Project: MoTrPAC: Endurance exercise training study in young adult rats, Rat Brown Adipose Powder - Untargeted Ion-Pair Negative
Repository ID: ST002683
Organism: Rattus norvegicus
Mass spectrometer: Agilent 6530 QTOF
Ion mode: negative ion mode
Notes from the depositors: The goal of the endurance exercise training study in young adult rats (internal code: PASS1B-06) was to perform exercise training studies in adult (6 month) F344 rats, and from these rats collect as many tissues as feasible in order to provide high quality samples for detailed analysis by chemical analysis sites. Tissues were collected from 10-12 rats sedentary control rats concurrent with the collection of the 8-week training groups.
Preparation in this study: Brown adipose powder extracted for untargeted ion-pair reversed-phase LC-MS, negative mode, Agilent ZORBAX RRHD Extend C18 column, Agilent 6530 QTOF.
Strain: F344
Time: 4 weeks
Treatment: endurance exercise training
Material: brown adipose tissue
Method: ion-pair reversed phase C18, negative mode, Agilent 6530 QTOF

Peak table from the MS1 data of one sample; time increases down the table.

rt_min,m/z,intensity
13.57,698.038,2.9e3
13.57,648.033,2.9e3
13.57,837.053,2.8e3
13.57,487.002,2.5e3
13.57,550.013,2.2e3
13.57,818.058,2.2e3
13.57,828.051,2.2e3
13.57,572.024,1.9e3
13.59,701.030,5.9e3
13.59,745.035,5.7e3
13.59,675.036,5.6e3
13.59,729.038,5.0e3
13.59,765.043,4.7e3
13.59,735.043,4.4e3
13.59,803.054,4.3e3
13.59,793.053,3.9e3
13.59,571.013,3.6e3
13.59,535.009,3.5e3
13.59,722.045,3.3e3
13.59,704.043,3.3e3
13.59,720.046,3.2e3
13.59,756.053,3.0e3
13.59,744.044,2.9e3
13.59,666.035,2.9e3
13.59,491.003,2.9e3
13.59,754.051,2.8e3
13.61,787.047,5.7e3
13.61,719.033,5.3e3
13.61,687.032,5.2e3
13.61,510.129,5.0e3
13.61,617.085,4.6e3
13.61,532.111,4.2e3
13.61,781.051,3.5e3
13.61,708.044,3.3e3
13.61,551.011,3.2e3
13.61,626.034,2.8e3
13.61,474.999,2.7e3
13.61,525.009,2.5e3
13.62,773.045,5.0e3
13.62,621.020,3.6e3
13.62,748.050,3.1e3
13.62,670.037,3.0e3
13.62,736.046,3.0e3
13.62,632.036,2.8e3
13.62,762.049,2.7e3
13.62,638.025,2.6e3
13.62,750.059,2.6e3
13.62,664.354,2.5e3
13.62,157.123,2.4e3
13.62,820.053,2.4e3
13.62,814.050,2.0e3
13.64,665.027,4.9e3
13.64,641.033,4.7e3
13.64,449.169,4.0e3
13.64,805.048,3.9e3
13.64,646.032,3.4e3
13.64,696.034,3.2e3
13.64,766.059,3.1e3
13.64,782.049,2.9e3
13.64,812.044,2.8e3
13.64,792.052,2.6e3
13.64,620.023,2.5e3
13.64,824.058,2.1e3
13.64,810.055,2.0e3
13.66,473.268,5.3e3
13.66,445.199,4.5e3
13.66,623.014,4.2e3
13.66,1038.020,4.2e3
13.66,728.042,3.7e3
13.66,726.043,3.6e3
13.66,706.042,3.1e3
13.66,634.025,2.8e3
13.66,822.052,2.4e3
13.66,850.056,2.0e3
13.67,430.292,3.3e3
13.67,786.055,2.8e3
13.67,738.044,2.8e3
13.67,770.053,2.7e3
13.67,794.060,2.6e3
13.67,798.051,2.6e3
13.67,911.008,2.5e3
13.67,638.032,2.3e3
13.67,596.023,2.2e3
13.67,847.052,2.1e3
13.67,842.058,2.0e3
13.69,362.158,8.4e3
13.69,231.944,7.4e3
13.69,359.185,5.4e3
13.69,615.019,4.4e3
13.69,772.051,3.3e3
13.69,826.042,2.9e3
13.69,702.043,2.8e3
13.69,664.042,2.5e3
13.69,812.051,2.4e3
13.69,832.061,2.3e3
13.69,848.060,2.3e3
13.69,831.052,2.3e3
13.69,598.028,2.1e3
13.71,1166.696,8.4e3
13.71,583.017,4.1e3
13.71,561.016,3.3e3
13.71,742.046,3.3e3
13.71,784.054,2.9e3
13.71,714.042,2.8e3
13.71,682.037,2.8e3
13.71,678.037,2.8e3
13.71,640.031,2.5e3
13.71,822.060,2.2e3
13.71,830.057,2.0e3
13.72,699.025,4.4e3
13.72,653.023,3.3e3
13.72,712.037,3.3e3
13.72,710.043,3.2e3
13.72,603.014,3.1e3
13.72,758.054,2.9e3
13.72,698.045,2.7e3
13.72,632.023,2.5e3
13.72,802.055,2.5e3
13.72,852.064,2.0e3
13.74,778.054,2.5e3
13.74,500.250,2.3e3
13.76,537.343,1.0e4
13.76,611.021,3.2e3
13.76,639.025,2.9e3
13.76,764.052,2.7e3
13.76,658.042,2.3e3
13.76,918.226,2.2e3
13.76,650.032,2.0e3
13.77,141.017,4.5e3
13.77,796.496,3.9e3
13.77,445.301,2.9e3
13.77,352.245,2.3e3
13.77,316.152,2.0e3
13.79,838.542,9.0e3
13.79,525.343,6.6e3
13.79,515.314,6.5e3
13.79,782.479,3.9e3
13.79,621.362,3.9e3
13.79,712.412,2.9e3
13.79,706.049,2.5e3
13.79,834.059,2.4e3
13.79,580.392,2.3e3
13.79,812.041,2.2e3
13.79,567.389,2.2e3
13.79,62.988,2.1e3
13.81,772.056,2.5e3
13.81,694.039,2.5e3
13.81,616.018,2.4e3
13.81,836.056,2.3e3
13.81,782.060,2.1e3
13.81,830.064,2.1e3
13.81,856.061,2.0e3
13.82,953.043,4.3e3
13.82,667.019,3.4e3
13.82,629.016,3.3e3
13.82,532.249,2.9e3
13.82,790.054,2.7e3
13.82,800.056,2.6e3
13.84,868.064,4.8e3
13.84,964.268,4.3e3
13.84,611.014,2.9e3
13.84,746.038,2.4e3
13.84,822.052,2.1e3
13.84,794.046,2.0e3
13.86,988.268,3.5e3
13.86,804.060,2.3e3
13.86,766.040,2.1e3
13.87,496.305,6.2e3
13.87,472.256,2.0e3
13.87,1161.052,2.0e3
13.89,514.361,3.0e3
13.89,572.311,2.5e3
13.89,391.289,2.4e3
13.89,589.013,2.3e3
13.89,484.277,2.3e3
13.91,1081.718,9.1e3
13.91,1166.696,7.8e3
13.91,471.264,4.9e3
13.92,467.287,2.3e3
13.92,1169.059,2.0e3
13.92,653.010,2.0e3
13.92,1149.055,2.0e3
13.97,1166.655,7.8e3
13.97,983.961,7.2e3
13.97,498.274,3.7e3
13.97,727.005,3.0e3
13.97,496.293,2.5e3
13.97,1089.010,2.3e3
13.99,980.990,4.8e3
13.99,1187.021,2.2e3
13.99,660.992,2.1e3
13.99,693.004,2.0e3
14.02,231.935,5.2e3
14.02,868.034,4.5e3
14.02,401.322,3.7e3
14.02,920.209,2.7e3
14.02,391.273,2.3e3
14.02,1191.021,2.1e3
14.02,708.013,2.0e3
14.02,1073.010,2.0e3
14.04,1122.978,3.7e3
14.04,389.295,3.2e3
14.04,1039.000,2.7e3
14.04,1159.015,2.7e3
14.04,1169.021,2.4e3
14.04,402.284,2.1e3
14.06,328.188,3.2e3
14.06,1107.012,2.4e3
14.06,954.013,2.1e3
14.11,1138.999,3.5e3
14.11,1151.015,2.9e3
14.11,1127.014,2.8e3
14.11,472.244,2.6e3
14.11,395.132,2.0e3
14.12,534.239,6.3e3
14.12,1052.994,3.5e3
14.12,1120.998,3.2e3
14.12,1189.013,3.0e3
14.12,467.265,2.3e3
14.12,295.124,2.1e3
14.14,868.023,4.0e3
14.14,449.311,3.7e3
14.14,1111.003,3.4e3
14.14,1185.003,3.1e3
14.14,1088.992,3.0e3
14.14,1074.995,2.9e3
14.14,1067.004,2.7e3
14.14,1020.994,2.5e3
14.14,825.983,2.2e3
14.14,960.989,2.1e3
14.14,874.135,2.0e3
14.16,953.007,4.9e3
14.16,1169.002,3.2e3
14.16,1061.008,3.2e3
14.16,1129.020,3.1e3
14.16,1153.000,3.1e3
14.16,1119.009,3.0e3
14.16,1101.000,3.0e3
14.16,1177.013,3.0e3
14.16,1034.998,2.9e3
14.16,1091.007,2.8e3
14.16,243.187,2.4e3
14.16,1005.002,2.4e3
14.16,1194.026,2.2e3
14.17,1097.006,3.7e3
14.17,1083.010,3.5e3
14.17,1179.005,3.1e3
14.17,1147.015,3.1e3
14.17,1071.010,3.1e3
14.17,1079.010,2.7e3
14.17,1049.009,2.6e3
14.17,1128.020,2.4e3
14.17,1132.028,2.3e3
14.17,1015.004,2.3e3
14.17,1008.999,2.2e3
14.17,1001.006,2.2e3
14.17,1054.016,2.2e3
14.17,958.990,2.1e3
14.19,316.908,6.4e3
14.19,1116.997,3.9e3
14.19,1193.004,3.7e3
14.19,1142.998,3.6e3
14.19,1151.001,3.3e3
14.19,1161.001,3.2e3
14.19,1146.998,3.1e3
14.19,1092.999,3.0e3
14.19,1114.999,2.9e3
14.19,1042.996,2.8e3
14.19,910.964,2.6e3
14.19,1068.994,2.6e3
14.19,1036.994,2.6e3
14.19,1024.994,2.5e3
14.19,942.988,2.1e3
14.19,946.992,2.0e3
14.20,1166.642,8.7e3
14.20,1140.996,4.0e3
14.20,1016.252,3.5e3
14.20,1163.002,3.4e3
14.20,1175.002,3.3e3
14.20,1050.989,3.3e3
14.20,1167.000,3.3e3
14.20,1149.000,3.1e3
14.20,1157.000,3.0e3
14.20,1145.005,2.9e3
14.20,1095.001,2.8e3
14.20,494.271,2.8e3
14.20,1010.988,2.7e3
14.20,1076.995,2.6e3
14.20,1048.994,2.6e3
14.20,1160.017,2.4e3
14.20,1031.003,2.3e3
14.20,447.297,2.2e3
14.20,918.986,2.2e3
14.22,1183.003,3.7e3
14.22,1126.022,3.5e3
14.22,586.255,3.4e3
14.22,1195.014,3.2e3
14.22,1073.006,3.1e3
14.22,1191.005,3.1e3
14.22,1114.028,3.0e3
14.22,1115.016,2.9e3
14.22,1084.999,2.8e3
14.22,954.004,2.8e3
14.22,1185.015,2.7e3
14.22,1012.998,2.7e3
14.22,1027.006,2.7e3
14.22,1016.996,2.5e3
14.22,1010.009,2.4e3
14.22,1140.023,2.3e3
14.22,1190.027,2.3e3
14.22,1003.001,2.3e3
14.22,1016.016,2.1e3
14.22,978.008,2.1e3
14.24,283.126,4.7e3
14.24,1134.998,3.8e3
14.24,553.280,3.6e3
14.24,1108.998,3.4e3
14.24,1158.998,3.2e3
14.24,1131.001,3.2e3
14.24,1072.995,3.0e3
14.24,1040.993,2.9e3
14.24,1070.998,2.8e3
14.24,1108.024,2.6e3
14.24,402.280,2.6e3
14.24,990.013,2.5e3
14.24,966.991,2.0e3
14.24,1124.150,1.9e3
14.25,983.964,5.6e3
14.25,1066.003,3.3e3
14.25,1173.003,3.2e3
14.25,1128.999,3.1e3
14.25,1062.999,3.1e3
14.25,1132.999,3.0e3
14.25,415.335,3.0e3
14.25,1096.999,2.9e3
14.25,1141.014,2.7e3
14.25,1000.014,2.7e3
14.25,1056.998,2.7e3
14.25,1018.990,2.6e3
14.25,1004.991,2.6e3
14.25,1022.993,2.5e3
14.25,1006.993,2.4e3
14.25,1012.984,2.3e3
14.25,944.989,2.2e3
14.25,974.990,2.1e3
14.25,954.995,2.0e3
14.27,1037.986,5.5e3
14.27,952.996,4.9e3
14.27,1165.000,3.6e3
14.27,1195.000,3.4e3
14.27,1126.998,3.3e3
14.27,1078.994,3.3e3
14.27,1124.999,3.2e3
14.27,1112.008,3.2e3
14.27,1064.997,3.0e3
14.27,1066.989,2.8e3
14.27,956.987,2.1e3
14.29,434.268,6.5e3
14.29,992.255,5.3e3
14.29,484.256,4.0e3
14.29,1052.005,3.4e3
14.29,1136.999,3.3e3
14.29,1148.010,3.2e3
14.29,1171.001,3.1e3
14.29,496.289,3.0e3
14.29,1044.994,2.9e3
14.29,1058.995,2.8e3
14.29,1080.986,2.7e3
14.29,984.980,2.6e3
14.29,978.990,2.5e3
14.29,1014.234,2.4e3
14.29,970.991,2.3e3
14.29,940.990,2.0e3
14.29,811.968,1.9e3
14.30,1122.969,4.6e3
14.30,494.263,3.5e3
14.30,1060.990,3.4e3
14.30,1110.007,3.1e3
14.30,1180.012,3.1e3
14.30,1092.010,3.0e3
14.30,1106.998,3.0e3
14.30,1154.012,2.9e3
14.30,1032.994,2.5e3
14.30,986.992,2.4e3
14.30,1000.986,2.4e3
14.30,992.992,2.1e3
14.30,512.287,2.1e3
14.30,964.988,2.1e3
14.32,231.933,6.0e3
14.32,1168.013,3.4e3
14.32,1048.003,3.3e3
14.32,1122.010,3.3e3
14.32,1086.997,3.3e3
14.32,1072.006,3.3e3
14.32,1102.005,3.2e3
14.32,1170.017,3.0e3
14.32,1026.002,3.0e3
14.32,1134.013,3.0e3
14.32,1118.009,2.9e3
14.32,1082.994,2.8e3
